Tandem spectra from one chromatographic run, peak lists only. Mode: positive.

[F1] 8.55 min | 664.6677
strong (>30%): 664.673
medium (5-30%): 59.063 565.563 608.396 629.532 646.642
weak (<5%): 278.286 279.282 377.252 495.272 552.334 606.598 629.625 646.559 647.441 647.556 647.638 647.681

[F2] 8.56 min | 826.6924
strong (>30%): 815.698
medium (5-30%): 184.073 646.656 654.614 778.609 808.698 816.704
weak (<5%): 264.269 628.632 628.652 643.598 655.613 767.602 779.607 797.674

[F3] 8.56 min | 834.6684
strong (>30%): 834.670
medium (5-30%): 799.681
weak (<5%): 184.073 517.422 518.862 521.450 537.437 547.455 599.508 614.623 617.503 632.633 775.510 775.541 776.653 805.139 816.690 817.665

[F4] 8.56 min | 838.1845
strong (>30%): 654.616 655.616 778.609 779.609
medium (5-30%): 838.184

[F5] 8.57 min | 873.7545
strong (>30%): 815.699
medium (5-30%): 184.073 873.742
weak (<5%): 786.600

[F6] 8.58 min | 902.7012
strong (>30%): 902.698
medium (5-30%): 184.073 815.697
weak (<5%): 575.503 605.482 629.476 843.612

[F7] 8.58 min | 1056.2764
strong (>30%): 1056.273
medium (5-30%): 355.071 371.099 429.088 445.124
weak (<5%): 267.003 281.054 297.079 341.021 445.105 503.118 519.135 593.162 603.533 605.556 837.661

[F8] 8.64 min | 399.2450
strong (>30%): 199.072 256.971 299.168 381.307
medium (5-30%): 57.073 88.111 88.117 101.097 101.101 225.084 243.099 381.323
weak (<5%): 59.062 191.107

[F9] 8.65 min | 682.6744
strong (>30%): 465.393 493.426 682.680
medium (5-30%): 59.063 264.269 265.276 282.291 383.318 411.347 439.381 521.453 553.328 601.610 609.412 619.621 637.632 637.661 665.457

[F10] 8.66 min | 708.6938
strong (>30%): 708.694
medium (5-30%): 386.347 593.524 691.609
weak (<5%): 59.064 258.209 368.344 369.350 385.353 387.367 465.383 467.408 491.405 521.440 593.565 645.627 648.578 673.680

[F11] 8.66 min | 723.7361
strong (>30%): 723.731
medium (5-30%): 88.114 369.350 370.355 618.617 636.628
weak (<5%): 264.266 301.223 302.227 320.229 588.612 600.597 608.560 624.626 632.625 650.635 688.576 706.489

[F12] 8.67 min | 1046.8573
strong (>30%): 439.375 656.580
medium (5-30%): 383.316 391.286 411.347 467.412
weak (<5%): 149.023 279.161 495.438 654.472 838.676 900.686 1028.918 1029.833

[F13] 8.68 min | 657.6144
strong (>30%): 384.319 439.379 440.382 468.413
medium (5-30%): 383.316 411.346 412.351 467.409 495.442 496.444
weak (<5%): 155.143 183.174 184.178

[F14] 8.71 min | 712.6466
strong (>30%): 712.642
medium (5-30%): 74.098
weak (<5%): 88.114 369.347 512.402 607.628 616.168 625.639 653.140 694.618 694.659

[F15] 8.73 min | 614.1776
strong (>30%): 614.180
medium (5-30%): 555.170
weak (<5%): 103.037 133.083 427.324 429.219 429.232 496.167 555.144 563.337 579.545

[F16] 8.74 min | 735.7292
strong (>30%): 184.073 618.622 636.630 735.735
medium (5-30%): 185.078 250.255 264.270 270.230 412.354 600.590 600.619 617.179 617.201 618.183 675.234 676.238 733.273
weak (<5%): 88.112

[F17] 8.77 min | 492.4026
strong (>30%): 102.128 492.402
medium (5-30%): 251.039 307.109 363.174 419.236 475.167 475.295
weak (<5%): 60.085 88.112 100.115 101.101 101.116 149.023 411.092 475.218 475.324

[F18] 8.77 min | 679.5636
strong (>30%): 679.560
medium (5-30%): 59.064 293.217 369.350 619.171 662.662
weak (<5%): 149.135 193.191 259.244 311.215 567.319 581.549 603.647 620.627 661.667

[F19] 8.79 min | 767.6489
strong (>30%): 88.114 102.130 661.509 708.520 732.606
medium (5-30%): 101.108 103.089 118.124 129.108 132.135 184.075 584.506 626.525
weak (<5%): 74.092 75.102 100.110 103.131 184.064

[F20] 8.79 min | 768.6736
strong (>30%): 467.373 768.671
medium (5-30%): 184.072 495.407 579.534
weak (<5%): 88.113 102.129 103.086 155.110 282.279 341.298 389.316 593.551 627.517 627.543 709.505 709.522 751.539

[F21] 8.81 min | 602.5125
strong (>30%): 88.112 585.559 602.504
medium (5-30%): 89.062 266.273 314.274 342.309 416.265 567.548 567.566
weak (<5%): 88.074 133.076 133.088 417.262

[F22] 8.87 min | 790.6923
strong (>30%): 790.681
medium (5-30%): 100.113 184.072 605.545
weak (<5%): 74.100 83.088 185.076 186.077 649.626 672.623 673.626 674.626 730.586 731.509 788.056 788.162

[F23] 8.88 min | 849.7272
strong (>30%): 762.597 849.719
medium (5-30%): 59.063 184.071 673.631 790.609
weak (<5%): 472.054 500.084 633.638 666.621 672.621 724.334 724.358 748.594 748.623 814.469 814.729 831.719

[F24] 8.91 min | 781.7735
strong (>30%): 132.138 781.780
medium (5-30%): 598.496 632.631 722.483 722.539 746.632
weak (<5%): 88.113 132.116 184.071 575.319 598.478 633.619 672.610 721.470 722.459 764.647 764.665

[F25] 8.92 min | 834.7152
strong (>30%): 834.704
medium (5-30%): 184.072 355.066 356.070 357.067 521.458 535.435 537.448 589.479 617.517 817.680
weak (<5%): 281.051 489.391 505.113 549.495 563.469 575.501 775.579

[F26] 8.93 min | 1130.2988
strong (>30%): 1130.290
medium (5-30%): 341.014 355.070 371.099 429.086 445.118 739.587 740.590
weak (<5%): 223.068 266.995 281.052 297.074 503.107 519.133 632.635 667.175 837.691 1126.658

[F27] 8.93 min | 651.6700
strong (>30%): 633.637
medium (5-30%): 264.269 265.273 615.627
weak (<5%): 252.269 253.272 282.281 283.282 369.392 603.625

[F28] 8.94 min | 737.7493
strong (>30%): 88.113 737.748
medium (5-30%): 519.432 520.436 632.634 650.644
weak (<5%): 59.064 264.267 439.368 440.381 441.385 442.388 491.395 492.399 517.424 518.427 702.595 720.609

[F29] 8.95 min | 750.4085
strong (>30%): 709.379
medium (5-30%): 617.177 750.408
weak (<5%): 88.114 633.636 651.654

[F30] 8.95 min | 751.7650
strong (>30%): 710.384 751.761
medium (5-30%): 88.114 102.128 632.637 634.642 646.648 652.656 664.648 711.381
weak (<5%): 59.062 264.267 633.643 650.636 650.668 651.641 709.370 734.617

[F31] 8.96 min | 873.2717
strong (>30%): 786.602 873.263
medium (5-30%): 184.074 815.690 837.673
weak (<5%): 59.065 573.446 574.439 688.633 758.592 785.581 815.726 823.663 839.683 851.692 856.685 864.529 867.553

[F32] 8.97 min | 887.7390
strong (>30%): 590.488 786.593 800.651
medium (5-30%): 184.072 441.331 443.353 589.484 600.506 602.516 614.497 631.497 707.711 725.716 805.552 829.702 852.711 870.426 870.731

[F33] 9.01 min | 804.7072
strong (>30%): 804.700
medium (5-30%): 88.113 493.425
weak (<5%): 184.073 413.267 414.269 519.442 521.457 545.457 547.470 573.489 575.503 601.519 621.484 745.477 787.643

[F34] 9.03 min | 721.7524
strong (>30%): 580.537 721.753
medium (5-30%): 59.063 88.114 184.074 370.356 397.271 424.385 465.449 579.543 606.552 634.650 653.665 686.592 686.624 704.617
weak (<5%): 616.650 703.670

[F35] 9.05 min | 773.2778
strong (>30%): 184.072 691.578 755.709
medium (5-30%): 185.079 221.088 222.083 296.103 370.129 474.469 475.461 507.393 507.410 532.448 614.169 689.581 729.533 729.571 754.690

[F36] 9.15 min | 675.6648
strong (>30%): 360.352 640.628
medium (5-30%): 675.666
weak (<5%): 616.176 658.637

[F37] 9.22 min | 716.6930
strong (>30%): 716.690
medium (5-30%): 59.063
weak (<5%): 601.519

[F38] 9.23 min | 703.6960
strong (>30%): 184.073 703.697
weak (<5%): 125.006 343.253 461.364 481.424 503.419

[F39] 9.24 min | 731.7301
strong (>30%): 731.724
medium (5-30%): 74.099 184.073
weak (<5%): 73.074 369.356 640.618

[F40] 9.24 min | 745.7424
strong (>30%): 88.114 745.740
weak (<5%): 88.077 184.071 604.534 743.342

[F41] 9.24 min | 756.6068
strong (>30%): 756.609
medium (5-30%): 337.241 696.584
weak (<5%): 100.113 184.072 338.247 360.349 397.290 416.319 573.499 636.535

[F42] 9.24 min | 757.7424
strong (>30%): 757.742
medium (5-30%): 100.113 337.242 697.586
weak (<5%): 55.058 83.087 184.073 338.245 398.286 696.586

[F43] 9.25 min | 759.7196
strong (>30%): 184.073
medium (5-30%): 100.114 102.093 102.130 185.076 640.630
weak (<5%): 101.114 696.585 699.597

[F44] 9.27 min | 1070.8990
strong (>30%): 413.265 680.617 1070.889
weak (<5%): 325.170 660.669 662.671 663.444 663.584 680.473 766.593 767.648 788.528 790.598 904.638 969.830

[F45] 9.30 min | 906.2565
strong (>30%): 906.259
medium (5-30%): 184.073 355.071 429.089
weak (<5%): 207.032 221.083 266.999 275.211 281.051 295.102 326.962 341.018 369.119 400.985 503.107 578.521 888.746 889.223

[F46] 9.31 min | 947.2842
strong (>30%): 947.294
medium (5-30%): 59.064
weak (<5%): 88.115 102.130 184.074 647.504 767.605 793.614 793.653 794.603 806.650 862.578 865.713 887.541 887.598

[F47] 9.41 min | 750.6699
strong (>30%): 750.666
medium (5-30%): 88.114 453.395 493.425
weak (<5%): 451.376 463.379 465.395 477.393 479.405 491.411 505.422 507.445 521.455 533.456 549.485 561.487 563.508 589.523

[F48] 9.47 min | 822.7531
strong (>30%): 822.748
medium (5-30%): 102.129
weak (<5%): 60.085 100.113 101.110 184.071 439.375 521.451 735.575

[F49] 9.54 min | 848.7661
strong (>30%): 102.129 848.765
medium (5-30%): 761.587
weak (<5%): 60.083 74.098 100.113 101.109 184.073 575.504 760.584

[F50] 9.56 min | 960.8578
strong (>30%): 960.847
medium (5-30%): 88.113 649.517 943.742
weak (<5%): 613.477 615.487 623.501 625.519 631.492 639.499 647.505 651.552 796.634 796.658 873.705 925.801 943.626 943.818

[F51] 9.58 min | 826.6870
strong (>30%): 826.679
medium (5-30%): 527.404 542.491 603.533
weak (<5%): 161.132 184.072 197.079 264.270 481.420 507.444 522.519 544.482 544.509 744.604 767.604 768.574 808.752 809.648

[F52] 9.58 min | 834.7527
strong (>30%): 834.744
medium (5-30%): 88.113 523.472 817.687
weak (<5%): 59.064 184.074 519.444 521.462 547.474 549.487 551.507 561.449 575.501 577.519 589.481 603.532 605.550

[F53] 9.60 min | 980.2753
strong (>30%): 963.726 980.275
medium (5-30%): 281.052 355.067 429.086 503.112
weak (<5%): 147.065 207.028 221.085 291.236 295.104 341.020 347.260 415.037 655.487 821.683 822.675 895.682

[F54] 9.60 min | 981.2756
strong (>30%): 981.274
medium (5-30%): 429.087 504.106 963.729 964.727
weak (<5%): 221.080 281.049 282.052 291.232 341.018 355.068 356.076 415.031 430.085 503.107 655.485 795.648 964.228

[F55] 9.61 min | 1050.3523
strong (>30%): 1050.354
medium (5-30%): 88.113 795.646 796.641 821.657 822.647 822.679 822.709 937.577 997.654 1015.859 1033.597
weak (<5%): 795.669 821.635 821.669 898.689 936.561 1015.578

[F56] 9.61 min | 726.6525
strong (>30%): 509.455 726.660
medium (5-30%): 439.380 453.393 467.406 481.424 495.438 537.490 565.521
weak (<5%): 425.363 426.404 427.408 523.459 523.481 543.489 551.502 691.647 709.513

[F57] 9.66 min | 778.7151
strong (>30%): 481.425 519.441 561.489
medium (5-30%): 479.409 493.424 505.425 507.440 521.456 533.456 547.473 575.500 589.520 743.622 761.654
weak (<5%): 473.328 491.411 495.439 535.473

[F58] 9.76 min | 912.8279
strong (>30%): 601.519
medium (5-30%): 88.113 603.534 895.737
weak (<5%): 339.290 575.505 599.505 613.482 615.495 625.518 877.729

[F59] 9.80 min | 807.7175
strong (>30%): 807.715
medium (5-30%): 59.064
weak (<5%): 184.074 185.077 495.452 508.451 549.478 564.508 578.521 772.651 797.672 805.110

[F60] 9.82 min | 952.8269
strong (>30%): 952.824
medium (5-30%): 102.129
weak (<5%): 60.083 74.099 88.112 100.109 177.139 178.125 303.228 520.433 621.297 798.673 845.523 845.544 845.568 875.581 935.703 935.742

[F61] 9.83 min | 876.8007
strong (>30%): 102.129 876.796
weak (<5%): 60.084 74.099 100.113 101.111 184.073 789.615

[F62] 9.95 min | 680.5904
strong (>30%): 369.352
medium (5-30%): 607.395 663.453 663.576 680.600
weak (<5%): 135.118 147.117 161.132 175.149 203.182 217.195 243.207 257.224 259.243 287.276 295.227 495.263 551.325

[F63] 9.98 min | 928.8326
strong (>30%): 928.825
medium (5-30%): 102.129
weak (<5%): 74.099 88.113 575.500 599.514 601.525 603.526 623.495 648.626 761.503 817.499 817.525 831.517 863.597 893.628 910.865 911.723

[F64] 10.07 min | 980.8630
strong (>30%): 980.859
medium (5-30%): 102.128 963.728
weak (<5%): 88.113 100.114 101.111 291.232 355.063 430.380 495.433 577.502 794.695 794.734 821.765 822.740 826.703 879.719 945.811

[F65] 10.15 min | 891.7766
strong (>30%): 88.113 579.533 580.537
medium (5-30%): 89.117 577.516 578.522 604.536 874.755
weak (<5%): 590.480 603.532 606.565

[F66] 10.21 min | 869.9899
strong (>30%): 88.114 89.117 184.070 570.574 572.582 782.553 782.581
medium (5-30%): 86.096 184.085 250.249 288.245 547.474 574.461 581.531 596.473 596.588 598.609 852.712

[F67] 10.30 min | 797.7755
strong (>30%): 496.444 523.472 524.476 552.507 580.538
medium (5-30%): 495.441 551.504 579.535
weak (<5%): 239.237 608.570

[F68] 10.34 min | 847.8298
strong (>30%): 548.468 549.483 550.489 551.506 574.482 575.504 576.499 602.523 760.581
medium (5-30%): 184.074 547.460 548.493 552.511 573.484 601.521 603.528 812.705 830.725

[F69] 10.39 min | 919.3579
strong (>30%): 613.889 614.893 919.351
medium (5-30%): 612.885 615.898
weak (<5%): 916.407

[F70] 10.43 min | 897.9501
strong (>30%): 552.518 575.511 576.508 578.518 598.575 600.499 600.612 602.511 810.601 880.876
medium (5-30%): 184.069 598.508 599.498 602.523 623.512 624.503 782.575 880.733

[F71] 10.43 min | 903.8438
strong (>30%): 601.513 602.519 603.526 604.532 605.542 606.545 886.784
medium (5-30%): 578.519 579.525 580.530 600.505 607.553 608.557 629.540 630.544 868.772
weak (<5%): 577.513 628.536

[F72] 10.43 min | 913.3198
strong (>30%): 913.321
medium (5-30%): 591.535 592.539 608.862 609.866 610.873 611.882 612.887 894.863
weak (<5%): 264.270 607.852 613.523 613.892 614.622 625.515 895.781 895.867 896.776

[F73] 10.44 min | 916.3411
strong (>30%): 611.879 612.885 916.340
medium (5-30%): 613.889
weak (<5%): 610.875 614.892

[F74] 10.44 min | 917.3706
strong (>30%): 612.885 613.891
medium (5-30%): 611.878 614.893

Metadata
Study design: Postmortem serum from infants who died of Sudden Infant Death Syndrome was compared with control infants by lipidomics. Pooled plasma, experiment pool and lipid standard runs serve as quality and reference samples.
Run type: pooled QC
Method: positive mode
Data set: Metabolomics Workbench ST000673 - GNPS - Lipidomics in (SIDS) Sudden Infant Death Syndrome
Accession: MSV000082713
